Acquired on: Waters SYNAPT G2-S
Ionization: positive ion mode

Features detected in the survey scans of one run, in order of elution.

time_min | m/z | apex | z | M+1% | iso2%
10.96 | 786.820 | 4.2e2 | - | - | -
10.96 | 201.110 | 4.2e2 | - | - | -
10.96 | 167.078 | 3.7e2 | - | - | -
10.96 | 553.373 | 3.7e2 | - | - | -
10.96 | 488.872 | 3.7e2 | - | - | -
10.96 | 546.822 | 3.6e2 | - | - | -
10.96 | 156.080 | 3.3e2 | - | - | -
10.96 | 192.175 | 3.0e2 | - | - | -
10.96 | 167.118 | 3.0e2 | - | - | -
10.96 | 203.130 | 2.3e2 | - | - | -
10.96 | 259.914 | 2.2e2 | - | - | -
11.04 | 650.847 | 7.0e2 | - | - | -
11.04 | 152.118 | 6.4e2 | - | - | -
11.04 | 682.793 | 5.2e2 | - | - | -
11.04 | 229.105 | 4.5e2 | - | - | -
11.04 | 166.108 | 4.4e2 | - | - | -
11.04 | 134.097 | 3.5e2 | - | - | -
11.04 | 803.648 | 3.0e2 | - | - | -
11.04 | 269.135 | 2.7e2 | - | - | -
11.04 | 217.145 | 2.4e2 | - | - | -
11.10 | 361.146 | 1.4e3 | - | - | -
11.10 | 125.091 | 9.7e2 | - | - | -
11.10 | 215.089 | 7.8e2 | - | - | -
11.10 | 367.150 | 6.2e2 | - | - | -
11.10 | 329.194 | 4.4e2 | - | - | -
11.10 | 343.172 | 4.1e2 | - | - | -
11.10 | 750.777 | 3.7e2 | - | - | -
11.10 | 399.249 | 3.1e2 | - | - | -
11.10 | 275.165 | 2.9e2 | - | - | -
11.10 | 113.071 | 2.1e2 | - | - | -
11.18 | 126.090 | 3.0e2 | - | - | -
11.18 | 556.858 | 2.3e2 | - | - | -
11.23 | 718.832 | 7.6e2 | - | - | -
11.23 | 164.118 | 6.3e2 | - | - | -
11.23 | 318.123 | 4.7e2 | - | - | -
11.23 | 199.094 | 3.0e2 | - | - | -
11.23 | 228.231 | 2.7e2 | - | - | -
11.23 | 231.084 | 1.7e2 | - | - | -
11.31 | 218.108 | 8.5e2 | - | - | -
11.31 | 139.086 | 5.3e2 | - | - | -
11.31 | 175.097 | 5.2e2 | - | - | -
11.31 | 410.848 | 4.9e2 | - | - | -
11.31 | 761.578 | 4.2e2 | - | - | -
11.31 | 614.809 | 3.6e2 | - | - | -
11.31 | 231.146 | 3.4e2 | - | - | -
11.31 | 208.144 | 2.9e2 | - | - | -
11.31 | 271.114 | 2.9e2 | - | - | -
11.31 | 818.759 | 2.8e2 | - | - | -
11.31 | 272.152 | 2.5e2 | - | - | -
11.31 | 255.058 | 2.1e2 | - | - | -
11.37 | 802.792 | 6.0e2 | - | - | -
11.37 | 333.091 | 5.4e2 | - | - | -
11.37 | 313.162 | 5.0e2 | - | - | -
11.37 | 139.123 | 4.8e2 | - | - | -
11.37 | 190.134 | 4.2e2 | - | - | -
11.37 | 153.113 | 3.4e2 | - | - | -
11.37 | 161.107 | 3.2e2 | - | - | -
11.37 | 259.092 | 2.7e2 | - | - | -
11.37 | 838.834 | 2.6e2 | - | - | -
11.37 | 120.081 | 2.5e2 | - | - | -
11.37 | 302.165 | 2.1e2 | - | - | -
11.37 | 556.770 | 1.8e2 | - | - | -
11.43 | 305.154 | 5.3e2 | - | - | -
11.43 | 634.871 | 5.0e2 | - | - | -
11.43 | 443.304 | 4.5e2 | - | - | -
11.43 | 808.739 | 4.1e2 | - | - | -
11.43 | 285.127 | 3.8e2 | - | - | -
11.43 | 179.118 | 3.4e2 | - | - | -
11.43 | 469.385 | 3.1e2 | - | - | -
11.43 | 309.204 | 3.0e2 | - | - | -
11.43 | 190.108 | 2.7e2 | - | - | -
11.51 | 471.287 | 5.5e2 | - | - | -
11.51 | 488.871 | 2.4e2 | - | - | -
11.56 | 162.103 | 8.1e2 | - | - | -
11.56 | 287.145 | 4.7e2 | - | - | -
11.56 | 449.200 | 4.3e2 | - | - | -
11.56 | 376.217 | 3.5e2 | - | - | -
11.56 | 149.023 | 2.9e2 | - | - | -
11.56 | 164.082 | 2.8e2 | - | - | -
11.56 | 159.101 | 2.6e2 | - | - | -
11.56 | 181.108 | 2.6e2 | - | - | -
11.56 | 154.097 | 2.6e2 | - | - | -
11.56 | 167.116 | 2.5e2 | - | - | -
11.56 | 698.771 | 2.4e2 | - | - | -
11.56 | 377.209 | 2.3e2 | - | - | -
11.64 | 373.120 | 5.5e2 | - | - | -
11.64 | 270.977 | 4.6e2 | - | - | -
11.64 | 176.116 | 3.8e2 | - | - | -
11.64 | 410.853 | 2.9e2 | - | - | -
11.64 | 834.740 | 2.5e2 | - | - | -
11.70 | 677.435 | 1.4e3 | - | - | -
11.70 | 357.146 | 1.1e3 | - | - | -
11.70 | 213.146 | 1.0e3 | - | - | -
11.70 | 155.155 | 3.3e2 | - | - | -
11.70 | 430.241 | 2.8e2 | - | - | -
11.70 | 180.101 | 2.8e2 | - | - | -
11.70 | 766.749 | 2.3e2 | - | - | -
11.70 | 361.246 | 2.0e2 | - | - | -
11.70 | 261.146 | 1.9e2 | - | - | -
11.70 | 140.082 | 1.7e2 | - | - | -
11.78 | 111.092 | 8.5e2 | - | - | -
11.78 | 193.131 | 5.4e2 | - | - | -
11.78 | 181.095 | 4.5e2 | - | - | -
11.78 | 684.200 | 3.4e2 | - | - | -
11.78 | 350.251 | 3.4e2 | - | - | -
11.78 | 264.844 | 3.3e2 | - | - | -
11.78 | 259.917 | 3.2e2 | - | - | -
11.78 | 150.091 | 3.0e2 | - | - | -
11.78 | 291.156 | 3.0e2 | - | - | -
11.78 | 240.003 | 2.6e2 | - | - | -
11.78 | 692.829 | 2.1e2 | - | - | -
11.84 | 135.003 | 7.2e2 | - | - | -
11.84 | 259.115 | 5.6e2 | - | - | -
11.84 | 734.802 | 5.1e2 | - | - | -
11.84 | 218.129 | 2.2e2 | - | - | -
11.89 | 271.187 | 9.1e2 | 1 | 29 | -
11.89 | 355.151 | 7.7e2 | - | - | -
11.89 | 371.125 | 5.6e2 | - | - | -
11.89 | 103.076 | 4.7e2 | - | - | -
11.89 | 289.155 | 4.3e2 | - | - | -
11.89 | 182.190 | 3.6e2 | - | - | -
11.89 | 274.097 | 3.0e2 | - | - | -
11.89 | 379.904 | 2.8e2 | - | - | -
11.89 | 533.217 | 2.4e2 | - | - | -
11.89 | 557.092 | 2.4e2 | - | - | -
11.89 | 220.206 | 1.8e2 | - | - | -
11.97 | 138.103 | 1.2e3 | - | - | -
11.97 | 485.300 | 6.8e2 | - | - | -
11.97 | 469.326 | 6.0e2 | - | - | -
11.97 | 134.071 | 5.8e2 | - | - | -
11.97 | 333.333 | 4.1e2 | - | - | -
11.97 | 151.098 | 3.6e2 | - | - | -
11.97 | 114.091 | 3.3e2 | - | - | -
11.97 | 174.103 | 3.2e2 | - | - | -
12.03 | 171.100 | 1.4e3 | - | - | -
12.03 | 187.094 | 6.0e2 | - | - | -
12.03 | 786.824 | 5.1e2 | - | - | -
12.03 | 682.801 | 4.3e2 | - | - | -
12.03 | 138.092 | 4.0e2 | - | - | -
12.03 | 430.387 | 3.7e2 | - | - | -
12.03 | 413.320 | 3.3e2 | - | - | -
12.03 | 464.858 | 2.8e2 | - | - | -
12.03 | 166.134 | 2.4e2 | - | - | -
12.03 | 219.110 | 2.0e2 | - | - | -
12.03 | 152.106 | 2.0e2 | - | - | -
12.03 | 251.046 | 2.0e2 | - | - | -
12.11 | 375.213 | 1.4e3 | - | - | -
12.11 | 137.107 | 9.6e2 | - | - | -
12.11 | 150.128 | 5.9e2 | - | - | -
12.11 | 274.169 | 5.4e2 | - | - | -
12.11 | 207.125 | 3.0e2 | - | - | -
12.11 | 214.115 | 2.5e2 | - | - | -
12.17 | 598.833 | 6.4e2 | - | - | -
12.17 | 280.096 | 5.1e2 | - | - | -
12.17 | 817.664 | 4.4e2 | - | - | -
12.17 | 289.067 | 3.7e2 | - | - | -
12.17 | 489.193 | 3.4e2 | - | - | -
12.17 | 359.202 | 3.4e2 | - | - | -
12.17 | 221.072 | 3.2e2 | - | - | -
12.17 | 126.085 | 2.4e2 | - | - | -
12.17 | 494.812 | 2.3e2 | - | - | -
12.17 | 180.066 | 2.1e2 | - | - | -
12.17 | 173.108 | 2.0e2 | - | - | -
12.24 | 761.562 | 8.8e2 | - | - | -
12.24 | 355.070 | 6.3e2 | - | - | -
12.24 | 745.593 | 5.7e2 | - | - | -
12.24 | 194.128 | 3.9e2 | - | - | -
12.24 | 395.887 | 2.8e2 | - | - | -
12.24 | 206.129 | 2.5e2 | - | - | -
12.24 | 121.076 | 2.5e2 | - | - | -
12.30 | 151.123 | 4.7e2 | - | - | -
12.30 | 787.581 | 3.9e2 | 1 | 57 | -
12.30 | 167.080 | 3.6e2 | - | - | -
12.30 | 166.109 | 3.6e2 | - | - | -
12.30 | 345.185 | 2.5e2 | - | - | -
12.30 | 257.101 | 2.0e2 | - | - | -
12.30 | 457.347 | 1.5e2 | - | - | -
12.36 | 149.083 | 5.5e2 | - | - | -
12.36 | 514.865 | 4.2e2 | - | - | -
12.36 | 719.516 | 3.5e2 | - | - | -
12.36 | 166.084 | 2.9e2 | - | - | -
12.36 | 126.078 | 2.9e2 | - | - | -
12.36 | 245.113 | 2.6e2 | - | - | -
12.44 | 705.501 | 5.4e2 | - | - | -
12.44 | 148.112 | 5.0e2 | - | - | -
12.44 | 168.113 | 3.3e2 | - | - | -
12.44 | 762.573 | 3.1e2 | - | - | -
12.44 | 789.634 | 2.5e2 | - | - | -
12.44 | 303.144 | 2.2e2 | - | - | -
12.44 | 399.245 | 2.1e2 | - | - | -
12.44 | 289.141 | 1.9e2 | - | - | -
12.50 | 696.006 | 9.8e2 | 2 | 86 | -
12.50 | 354.284 | 9.5e2 | - | - | -
12.50 | 698.986 | 9.0e2 | - | - | -
12.50 | 421.145 | 5.4e2 | - | - | -
12.50 | 273.130 | 4.2e2 | - | - | -
12.50 | 259.151 | 3.8e2 | - | - | -
12.50 | 302.077 | 3.4e2 | - | - | -
12.57 | 174.128 | 1.1e3 | - | - | -
12.57 | 144.081 | 8.2e2 | - | - | -
12.57 | 109.076 | 7.7e2 | - | - | -
12.57 | 521.377 | 7.6e2 | - | - | -
12.57 | 447.897 | 3.8e2 | - | - | -
12.57 | 180.102 | 3.4e2 | - | - | -
12.57 | 362.150 | 3.4e2 | - | - | -
12.57 | 232.168 | 2.9e2 | - | - | -
12.63 | 377.119 | 6.9e2 | - | - | -
12.63 | 712.230 | 5.1e2 | - | - | -
12.63 | 139.098 | 4.9e2 | - | - | -
12.63 | 255.121 | 4.5e2 | - | - | -
12.63 | 611.190 | 4.4e2 | - | - | -
12.63 | 164.143 | 4.1e2 | - | - | -
12.63 | 376.218 | 3.6e2 | - | - | -
12.63 | 153.066 | 2.2e2 | - | - | -
12.71 | 233.078 | 9.5e2 | - | - | -
12.71 | 297.237 | 6.2e2 | - | - | -
12.71 | 175.132 | 5.5e2 | - | - | -
12.71 | 156.043 | 5.3e2 | - | - | -
12.71 | 191.129 | 4.3e2 | - | - | -
12.71 | 829.719 | 2.8e2 | - | - | -
12.77 | 326.377 | 8.3e2 | - | - | -
12.77 | 150.103 | 8.2e2 | - | - | -
12.77 | 329.157 | 3.8e2 | - | - | -
12.77 | 166.134 | 2.4e2 | - | - | -
12.77 | 493.221 | 1.9e2 | - | - | -
12.83 | 245.099 | 1.4e3 | - | - | -
12.83 | 110.072 | 8.7e2 | - | - | -
12.83 | 333.094 | 6.3e2 | - | - | -
12.83 | 164.081 | 1.8e2 | - | - | -
12.83 | 113.071 | 1.7e2 | - | - | -
12.90 | 355.278 | 4.3e2 | - | - | -
12.90 | 130.160 | 3.3e2 | - | - | -
12.90 | 377.209 | 3.2e2 | - | - | -
12.90 | 445.164 | 3.1e2 | - | - | -
12.90 | 725.527 | 3.0e2 | - | - | -
12.90 | 184.111 | 2.8e2 | - | - | -
12.90 | 241.176 | 2.7e2 | - | - | -
12.90 | 368.422 | 2.6e2 | - | - | -
12.90 | 308.208 | 2.2e2 | - | - | -
12.90 | 505.166 | 2.0e2 | - | - | -
12.96 | 415.152 | 8.3e2 | - | - | -
12.96 | 297.240 | 7.0e2 | - | - | -
12.96 | 727.503 | 6.5e2 | - | - | -
12.96 | 201.109 | 4.9e2 | - | - | -
12.96 | 177.116 | 3.8e2 | - | - | -
12.96 | 347.130 | 3.8e2 | - | - | -
12.96 | 190.134 | 3.7e2 | - | - | -
12.96 | 152.082 | 3.5e2 | - | - | -
12.96 | 199.095 | 3.5e2 | - | - | -
12.96 | 410.843 | 3.1e2 | - | - | -
12.96 | 127.087 | 2.9e2 | - | - | -
12.96 | 250.178 | 2.6e2 | - | - | -
12.96 | 231.251 | 2.4e2 | - | - | -
12.96 | 271.115 | 2.4e2 | - | - | -
13.04 | 467.203 | 9.8e2 | - | - | -
13.04 | 483.176 | 7.2e2 | - | - | -
13.04 | 399.177 | 5.6e2 | - | - | -
13.04 | 441.296 | 4.5e2 | - | - | -
13.04 | 182.190 | 4.3e2 | - | - | -
13.04 | 343.172 | 3.4e2 | - | - | -
13.04 | 231.136 | 3.1e2 | - | - | -
13.04 | 132.081 | 2.8e2 | - | - | -
13.04 | 332.213 | 2.7e2 | - | - | -
13.10 | 107.967 | 5.5e2 | - | - | -
13.10 | 245.137 | 4.7e2 | - | - | -
13.18 | 259.915 | 1.1e3 | - | - | -
13.18 | 234.894 | 1.0e3 | - | - | -
13.18 | 185.114 | 8.2e2 | - | - | -
13.18 | 130.065 | 7.7e2 | - | - | -
13.18 | 395.889 | 6.9e2 | - | - | -
13.18 | 354.893 | 6.4e2 | - | - | -
13.18 | 327.902 | 6.2e2 | - | - | -
13.18 | 438.855 | 5.9e2 | - | - | -
13.18 | 447.903 | 5.9e2 | - | - | -
13.18 | 107.061 | 5.8e2 | - | - | -
13.18 | 114.893 | 5.4e2 | - | - | -
13.18 | 218.919 | 5.2e2 | - | - | -
13.18 | 289.153 | 4.8e2 | - | - | -
13.18 | 229.068 | 4.7e2 | - | - | -
13.18 | 189.052 | 4.5e2 | - | - | -
13.18 | 329.191 | 3.8e2 | - | - | -
13.18 | 831.679 | 3.7e2 | - | - | -
13.18 | 345.189 | 3.2e2 | - | - | -
13.18 | 188.118 | 2.4e2 | - | - | -
13.24 | 724.778 | 1.5e3 | - | - | -
13.24 | 368.870 | 1.4e3 | - | - | -
13.24 | 244.923 | 1.3e3 | - | - | -
13.24 | 572.831 | 1.3e3 | - | - | -
13.24 | 452.830 | 1.2e3 | - | - | -
13.24 | 100.112 | 1.1e3 | - | - | -
13.24 | 656.793 | 1.0e3 | - | - | -
13.24 | 112.896 | 8.6e2 | - | - | -
13.24 | 479.849 | 7.9e2 | - | - | -
13.24 | 751.795 | 7.2e2 | - | - | -
13.24 | 520.818 | 7.0e2 | - | - | -
13.24 | 139.915 | 6.9e2 | - | - | -
13.24 | 290.074 | 6.7e2 | - | - | -
13.24 | 624.844 | 6.5e2 | - | - | -
13.24 | 488.872 | 6.4e2 | - | - | -
13.24 | 819.782 | 6.3e2 | - | - | -
13.24 | 250.867 | 6.2e2 | - | - | -
13.24 | 243.941 | 6.0e2 | - | - | -
13.24 | 740.748 | 5.6e2 | - | - | -
13.24 | 817.665 | 5.3e2 | - | - | -
13.24 | 468.805 | 5.2e2 | - | - | -
13.24 | 292.072 | 5.2e2 | - | - | -
13.24 | 386.842 | 4.4e2 | - | - | -
13.24 | 768.757 | 4.4e2 | - | - | -
13.24 | 747.552 | 4.3e2 | - | - | -
13.24 | 673.782 | 4.0e2 | - | - | -
13.24 | 293.170 | 3.8e2 | - | - | -
13.30 | 166.098 | 1.1e3 | - | - | -
13.30 | 231.121 | 1.1e3 | - | - | -
13.30 | 341.265 | 7.5e2 | - | - | -
13.38 | 118.065 | 3.7e2 | - | - | -
13.43 | 238.885 | 8.1e2 | - | - | -
13.43 | 121.957 | 5.8e2 | - | - | -
13.43 | 272.877 | 4.4e2 | - | - | -
13.51 | 213.889 | 1.3e3 | - | - | -
13.51 | 225.910 | 6.0e2 | - | - | -
13.57 | 160.965 | 5.6e2 | - | - | -
13.57 | 107.960 | 5.5e2 | - | - | -
13.65 | 357.840 | 9.5e2 | - | - | -
13.65 | 155.975 | 6.5e2 | - | - | -
13.65 | 149.954 | 6.3e2 | - | - | -
13.65 | 138.958 | 2.9e2 | - | - | -
13.71 | 279.864 | 1.3e3 | - | - | -
13.71 | 111.969 | 1.1e3 | - | - | -
13.71 | 145.930 | 8.3e2 | - | - | -
13.71 | 114.964 | 8.0e2 | - | - | -
13.71 | 219.897 | 6.6e2 | - | - | -
13.71 | 136.462 | 5.8e2 | - | - | -
13.71 | 311.836 | 3.8e2 | - | - | -
13.71 | 110.962 | 3.8e2 | - | - | -
13.71 | 228.893 | 3.7e2 | - | - | -
13.71 | 242.892 | 3.0e2 | - | - | -
13.71 | 183.957 | 2.8e2 | - | - | -
13.71 | 140.971 | 2.4e2 | - | - | -
13.76 | 247.892 | 1.4e3 | - | - | -
13.76 | 124.956 | 1.3e3 | - | - | -
13.76 | 135.992 | 1.0e3 | - | - | -
13.76 | 276.885 | 8.9e2 | - | - | -
13.76 | 172.862 | 7.5e2 | - | - | -
13.76 | 246.861 | 7.4e2 | - | - | -
13.76 | 258.886 | 6.4e2 | - | - | -
13.76 | 100.932 | 5.9e2 | - | - | -
13.76 | 138.963 | 5.8e2 | - | - | -
13.76 | 188.938 | 5.5e2 | - | - | -
13.76 | 217.860 | 5.5e2 | - | - | -
13.76 | 213.887 | 4.8e2 | - | - | -
13.76 | 290.859 | 4.8e2 | - | - | -
13.76 | 412.758 | 3.6e2 | - | - | -
13.76 | 187.405 | 3.6e2 | - | - | -
13.76 | 226.393 | 2.9e2 | - | - | -
13.84 | 218.867 | 8.6e2 | - | - | -
13.84 | 201.956 | 7.5e2 | - | - | -
13.84 | 392.813 | 6.7e2 | - | - | -
13.84 | 219.928 | 5.7e2 | - | - | -
13.84 | 102.013 | 5.6e2 | - | - | -
13.84 | 322.889 | 5.2e2 | - | - | -
13.84 | 193.930 | 5.0e2 | - | - | -
13.84 | 160.961 | 4.7e2 | - | - | -
13.84 | 192.933 | 4.6e2 | - | - | -
13.84 | 196.411 | 4.6e2 | - | - | -
13.84 | 149.927 | 4.1e2 | - | - | -
13.84 | 210.939 | 4.1e2 | - | - | -
13.84 | 260.863 | 3.9e2 | - | - | -
13.84 | 129.956 | 3.4e2 | - | - | -
13.84 | 295.836 | 3.3e2 | - | - | -
13.84 | 348.885 | 3.2e2 | - | - | -
13.84 | 409.761 | 3.0e2 | - | - | -
13.84 | 174.877 | 2.8e2 | - | - | -
13.90 | 303.883 | 1.2e3 | - | - | -
13.90 | 193.917 | 1.1e3 | - | - | -
13.90 | 192.922 | 1.1e3 | - | - | -
13.90 | 276.882 | 8.9e2 | - | - | -
13.90 | 234.862 | 7.8e2 | - | - | -
13.90 | 411.754 | 7.3e2 | - | - | -
13.90 | 222.959 | 5.7e2 | - | - | -
13.90 | 150.915 | 4.6e2 | - | - | -
13.90 | 185.892 | 4.6e2 | - | - | -
13.90 | 251.904 | 4.3e2 | - | - | -
13.90 | 293.854 | 3.8e2 | - | - | -
13.90 | 168.917 | 3.7e2 | - | - | -
13.90 | 453.786 | 3.6e2 | - | - | -
13.90 | 156.966 | 3.3e2 | - | - | -
13.90 | 396.791 | 3.2e2 | - | - | -
13.90 | 173.870 | 2.9e2 | - | - | -
13.90 | 112.980 | 2.9e2 | - | - | -
13.90 | 128.971 | 2.7e2 | - | - | -
13.90 | 143.971 | 2.4e2 | - | - | -
13.90 | 321.882 | 2.3e2 | - | - | -
13.90 | 225.905 | 2.1e2 | - | - | -
13.90 | 297.874 | 2.0e2 | - | - | -
13.90 | 309.851 | 1.8e2 | - | - | -
13.90 | 171.418 | 1.7e2 | - | - | -
13.90 | 173.959 | 1.7e2 | - | - | -
13.98 | 367.827 | 5.3e2 | - | - | -
13.98 | 246.893 | 4.0e2 | - | - | -
13.98 | 115.940 | 3.7e2 | - | - | -
